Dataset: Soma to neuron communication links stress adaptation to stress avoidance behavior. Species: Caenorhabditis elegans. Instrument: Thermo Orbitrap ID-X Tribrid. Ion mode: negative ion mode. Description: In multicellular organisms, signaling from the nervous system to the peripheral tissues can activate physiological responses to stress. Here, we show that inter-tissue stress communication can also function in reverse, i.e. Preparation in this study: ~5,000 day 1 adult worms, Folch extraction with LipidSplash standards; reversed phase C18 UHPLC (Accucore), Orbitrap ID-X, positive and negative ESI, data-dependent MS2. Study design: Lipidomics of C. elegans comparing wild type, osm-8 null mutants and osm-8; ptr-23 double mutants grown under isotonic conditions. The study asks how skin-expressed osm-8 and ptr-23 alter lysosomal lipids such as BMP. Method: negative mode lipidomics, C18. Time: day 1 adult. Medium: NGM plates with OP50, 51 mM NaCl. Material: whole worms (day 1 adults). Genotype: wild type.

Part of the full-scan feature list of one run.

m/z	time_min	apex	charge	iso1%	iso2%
880.5695	6.79	1.1e5	1	63	-
388.2053	6.79	5.3e4	-	-	-
784.5123	6.82	3.3e5	1	45	-
341.1602	6.82	1.4e5	-	-	-
418.2159	6.82	6.9e4	-	-	-
339.3264	6.85	1.4e5	-	-	-
888.5956	6.85	9.8e4	-	-	-
863.5185	6.85	8.6e4	-	-	-
577.2863	6.85	5.2e4	-	-	-
379.2826	6.87	1.1e5	-	-	-
794.4966	6.87	1.1e5	-	-	-
369.1914	6.87	8.2e4	-	-	-
445.3531	6.90	3.6e5	1	24	-
755.4647	6.90	2.9e5	1	47	-
411.3111	6.92	6.3e4	-	-	-
314.0097	6.92	6.3e4	-	-	-
485.2752	6.92	6.2e4	-	-	-
313.0783	6.92	6.2e4	-	-	-
563.2351	6.95	3.1e5	1	39	-
574.4509	6.95	2.7e5	1	31	-
818.4972	6.95	1.2e5	-	-	-
345.2278	6.95	1.1e5	-	-	-
475.2908	6.95	8.1e4	-	-	-
587.4890	6.97	2.3e5	1	51	-
345.1915	6.97	1.3e5	-	-	-
760.5489	6.97	9.0e4	-	-	-
776.5441	7.00	1.5e5	-	-	-
387.2383	7.00	8.0e4	-	-	-
432.2316	7.00	7.1e4	-	-	-
334.1587	7.00	5.3e4	-	-	-
775.4547	7.02	3.2e5	1	42	-
942.5459	7.02	3.1e5	1	62	-
583.1891	7.02	1.4e5	1	34	-
299.2225	7.02	8.6e4	-	-	-
487.2181	7.02	7.4e4	-	-	-
325.2746	7.02	5.9e4	-	-	-
411.2020	7.02	5.8e4	-	-	-
645.2949	7.02	5.6e4	-	-	-
331.2124	7.02	5.1e4	-	-	-
383.2435	7.05	8.1e4	-	-	-
